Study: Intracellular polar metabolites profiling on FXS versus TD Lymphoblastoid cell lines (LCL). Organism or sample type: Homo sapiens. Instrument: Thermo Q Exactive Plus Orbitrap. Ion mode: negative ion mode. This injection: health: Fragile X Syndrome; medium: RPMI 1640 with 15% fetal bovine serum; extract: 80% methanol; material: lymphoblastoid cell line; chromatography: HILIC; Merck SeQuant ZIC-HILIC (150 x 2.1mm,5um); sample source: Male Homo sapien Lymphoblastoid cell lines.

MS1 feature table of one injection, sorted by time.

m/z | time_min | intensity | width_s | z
223.134 | 2.02 | 9.5e4 | 14 | -
233.154 | 2.02 | 9.5e4 | 14 | -
97.028 | 2.02 | 8.1e4 | 24 | -
206.163 | 2.02 | 6.8e4 | 13 | -
287.150 | 2.02 | 6.3e4 | 24 | -
215.165 | 2.02 | 6.1e4 | 19 | -
237.186 | 2.02 | 5.7e4 | 10 | -
447.215 | 2.02 | 5.4e4 | 11 | 1
778.563 | 2.02 | 4.2e4 | 6 | -
244.138 | 2.02 | 3.7e4 | 4 | -
297.171 | 2.02 | 4.1e5 | 11 | 1
283.192 | 2.02 | 3.9e5 | 9 | 1
327.218 | 2.02 | 2.6e5 | 13 | 1
239.129 | 2.02 | 2.3e5 | 14 | 1
385.166 | 2.02 | 1.5e5 | 11 | 1
235.170 | 2.02 | 8.6e4 | 13 | -
357.229 | 2.02 | 6.7e4 | 11 | -
390.214 | 2.02 | 6.2e4 | 14 | -
385.179 | 2.02 | 6.2e4 | 10 | -
645.451 | 2.02 | 6.1e4 | 20 | -
459.094 | 2.02 | 5.0e4 | 10 | -
339.145 | 2.02 | 4.9e4 | 16 | -
305.176 | 2.02 | 4.9e4 | 11 | -
546.246 | 2.02 | 4.8e4 | 9 | -
429.214 | 2.02 | 4.5e4 | 11 | -
530.251 | 2.02 | 4.4e4 | 9 | -
383.208 | 2.02 | 4.4e4 | 16 | -
234.064 | 2.02 | 4.3e4 | 11 | -
239.165 | 2.02 | 4.2e4 | 14 | -
239.096 | 2.02 | 4.1e4 | 5 | -
367.177 | 2.02 | 4.1e4 | 9 | -
457.245 | 2.02 | 4.0e4 | 10 | -
242.034 | 2.02 | 3.9e4 | 6 | -
365.197 | 2.02 | 3.8e4 | 19 | -
291.160 | 2.04 | 2.2e5 | 14 | 1
267.160 | 2.04 | 2.2e5 | 11 | 1
197.154 | 2.04 | 1.9e5 | 11 | -
846.588 | 2.04 | 1.9e5 | 26 | -
301.217 | 2.04 | 1.8e5 | 9 | 1
225.149 | 2.04 | 1.4e5 | 17 | -
